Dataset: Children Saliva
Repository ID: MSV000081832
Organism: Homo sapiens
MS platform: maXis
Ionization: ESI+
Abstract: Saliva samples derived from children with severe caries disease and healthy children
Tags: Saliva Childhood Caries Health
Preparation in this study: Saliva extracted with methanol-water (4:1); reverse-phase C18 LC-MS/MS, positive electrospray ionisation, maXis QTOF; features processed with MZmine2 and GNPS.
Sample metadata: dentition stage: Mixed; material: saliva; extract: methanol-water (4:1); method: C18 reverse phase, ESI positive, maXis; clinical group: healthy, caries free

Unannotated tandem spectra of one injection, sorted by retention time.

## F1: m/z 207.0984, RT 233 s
(84.9585,0.07)
(125.9862,0.12)
(177.0882,1.00)
(184.9662,0.12)
(188.1262,0.09)

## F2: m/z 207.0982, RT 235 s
(96.0544,0.08)
(103.0612,0.08)
(111.0772,0.09)
(125.9957,0.09)
(165.1243,0.06)
(177.0886,1.00)
(177.1299,0.12)
(178.0891,0.09)
(188.1274,0.10)
(207.0986,0.05)

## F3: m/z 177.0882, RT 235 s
(148.0183,0.18)
(158.9407,0.11)
(159.1012,0.13)
(177.0880,1.00)

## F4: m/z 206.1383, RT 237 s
(103.0748,0.21)
(155.1409,0.18)
(170.1201,0.17)
(188.1236,0.19)
(206.1404,1.00)

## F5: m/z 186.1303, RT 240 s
(99.0620,0.15)
(124.0851,0.11)
(127.0942,0.20)
(142.0922,0.19)
(143.9300,0.14)
(143.9976,0.14)
(145.1050,0.28)
(158.1134,0.19)
(163.1151,1.00)
(169.1229,0.11)

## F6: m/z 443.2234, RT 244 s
(143.0114,0.17)
(208.1057,0.17)
(266.0486,0.15)
(321.1496,0.12)
(322.0097,0.11)
(349.1567,0.16)
(379.4442,0.14)
(422.8370,0.16)
(425.3126,0.39)
(443.2269,1.00)

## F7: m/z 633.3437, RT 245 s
(151.0701,0.35)
(163.0722,0.52)
(177.0868,1.00)
(207.0966,0.41)
(225.1100,0.48)
(239.1190,0.53)
(283.1500,0.66)
(315.1750,0.33)
(479.2330,0.33)
(571.3153,0.35)

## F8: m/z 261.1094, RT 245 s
(113.1284,0.13)
(117.0808,0.19)
(146.0604,0.15)
(186.0470,0.15)
(200.9270,0.12)
(214.0819,0.14)
(214.2102,0.14)
(217.1387,0.11)
(226.1127,0.10)
(261.1094,1.00)

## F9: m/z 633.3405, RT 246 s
(163.0699,0.52)
(207.0995,0.96)
(207.1532,0.36)
(283.1540,1.00)
(315.1747,0.97)
(450.1424,0.38)
(476.2262,0.33)
(571.3233,0.29)
(584.2781,0.36)
(601.3208,0.47)

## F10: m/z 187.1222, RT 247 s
(127.0970,0.15)
(128.1088,0.13)
(163.1120,0.05)
(164.1070,0.23)
(181.1277,0.08)
(187.1199,1.00)

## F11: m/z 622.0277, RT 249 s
(236.8844,0.07)
(248.9254,0.07)
(291.9297,0.07)
(331.9530,0.15)
(393.9722,0.09)
(413.9850,0.06)
(417.2543,0.06)
(512.0767,0.06)
(540.0049,0.11)
(622.0244,1.00)

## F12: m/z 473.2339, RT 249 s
(163.0733,0.26)
(204.1211,0.18)
(309.2112,0.18)
(338.1612,0.17)
(379.1640,0.18)
(393.2160,0.20)
(399.0805,0.24)
(424.9656,0.17)
(447.2954,0.16)
(473.2300,1.00)

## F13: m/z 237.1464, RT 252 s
(198.0971,0.08)
(237.1498,1.00)

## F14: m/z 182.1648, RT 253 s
(97.9658,0.28)
(113.9644,0.42)
(137.1327,0.18)
(141.9571,0.61)
(141.9872,0.20)
(155.9723,0.20)
(157.9742,0.13)
(159.9680,1.00)
(165.1336,0.32)
(177.9663,0.14)

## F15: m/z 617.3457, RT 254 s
(165.0872,0.33)
(177.0859,0.20)
(195.1000,0.54)
(196.0978,0.12)
(207.0986,0.31)
(271.1499,0.18)
(283.1535,0.51)
(359.2032,0.21)
(585.3223,1.00)
(586.3256,0.33)

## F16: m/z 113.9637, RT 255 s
(113.0712,0.09)
(113.9622,0.15)
(114.0924,1.00)
(114.1631,0.02)

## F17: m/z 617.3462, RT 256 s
(165.0885,0.34)
(177.0867,0.91)
(195.0984,0.82)
(207.0966,1.00)
(239.1228,0.20)
(271.1502,0.32)
(283.1539,0.33)
(359.2062,0.55)
(521.2557,0.16)
(585.3238,0.70)

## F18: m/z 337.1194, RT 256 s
(131.0562,0.24)
(166.0317,0.22)
(167.0145,0.70)
(226.0532,0.31)
(262.0749,0.24)
(320.0946,1.00)
(321.0954,0.50)
(331.2100,0.15)
(335.2182,0.12)
(335.2703,0.22)

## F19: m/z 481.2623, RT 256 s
(207.0995,0.72)
(267.1175,0.27)
(268.1318,0.15)
(283.1564,0.26)
(301.1534,0.16)
(302.1571,0.16)
(329.1930,0.15)
(359.2050,1.00)
(360.2073,0.15)
(479.2387,0.15)

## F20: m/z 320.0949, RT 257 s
(103.0543,0.06)
(131.0630,0.10)
(162.0915,0.10)
(167.0163,0.97)
(184.0434,0.14)
(226.0528,0.49)
(244.0636,1.00)
(245.0670,0.13)
(262.0741,0.33)
(320.0945,0.76)

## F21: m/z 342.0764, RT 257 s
(170.0584,0.07)
(202.1010,0.05)
(261.8429,0.06)
(265.1519,0.09)
(296.2607,0.09)
(297.1992,0.08)
(309.2048,0.11)
(322.9670,0.06)
(340.2943,0.07)
(342.0751,1.00)

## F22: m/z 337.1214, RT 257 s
(167.0150,1.00)
(184.0494,0.20)
(185.0270,0.16)
(226.0482,0.37)
(244.0696,0.30)
(319.2307,0.16)
(320.0975,0.53)
(321.0956,0.37)
(335.1866,0.15)
(335.2691,0.15)

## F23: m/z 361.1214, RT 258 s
(129.0159,0.21)
(132.0615,0.21)
(167.0109,0.23)
(226.0210,0.25)
(244.0597,0.26)
(262.0764,0.21)
(299.2637,0.20)
(302.0834,0.20)
(320.0952,1.00)
(321.1056,0.22)

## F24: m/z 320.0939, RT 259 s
(131.0600,0.21)
(167.0163,1.00)
(170.9731,0.22)
(208.0714,0.21)
(226.0237,0.21)
(226.0571,0.41)
(227.0522,0.19)
(244.0630,0.56)
(316.1873,0.21)
(320.0953,0.22)

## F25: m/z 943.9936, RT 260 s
(249.1598,0.23)
(252.7993,0.36)
(536.9434,0.19)
(722.4241,0.18)
(752.4792,0.29)
(849.7662,0.29)
(857.7878,0.29)
(859.0186,0.20)
(939.7136,0.34)
(943.9919,1.00)

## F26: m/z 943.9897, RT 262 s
(100.9931,0.27)
(321.1056,0.19)
(326.9280,0.19)
(367.7534,0.20)
(606.0712,0.29)
(672.9796,0.19)
(695.4401,0.18)
(759.6307,0.20)
(804.9026,0.22)
(943.9929,1.00)

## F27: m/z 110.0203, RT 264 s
(87.0016,1.00)
(96.0085,0.33)
(98.0107,0.32)

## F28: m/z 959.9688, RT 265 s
(338.1809,0.48)
(338.6570,0.44)
(588.7535,0.22)
(667.1208,0.22)
(789.4928,0.28)
(874.8088,0.26)
(896.9836,0.30)
(898.1526,0.30)
(904.8994,0.33)
(959.9595,1.00)

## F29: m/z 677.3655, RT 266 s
(177.0851,1.00)
(203.1093,0.25)
(207.0968,0.75)
(269.1460,0.24)
(301.1657,0.28)
(359.2068,0.52)
(583.3297,0.34)
(613.3158,0.38)
(627.3252,0.29)
(645.3342,0.40)

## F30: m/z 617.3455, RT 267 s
(111.1215,0.37)
(177.0867,0.62)
(195.0978,0.92)
(207.1011,0.98)
(225.1138,0.36)
(239.1181,0.38)
(283.1505,1.00)
(313.1700,0.30)
(509.2768,0.55)
(511.2845,0.47)
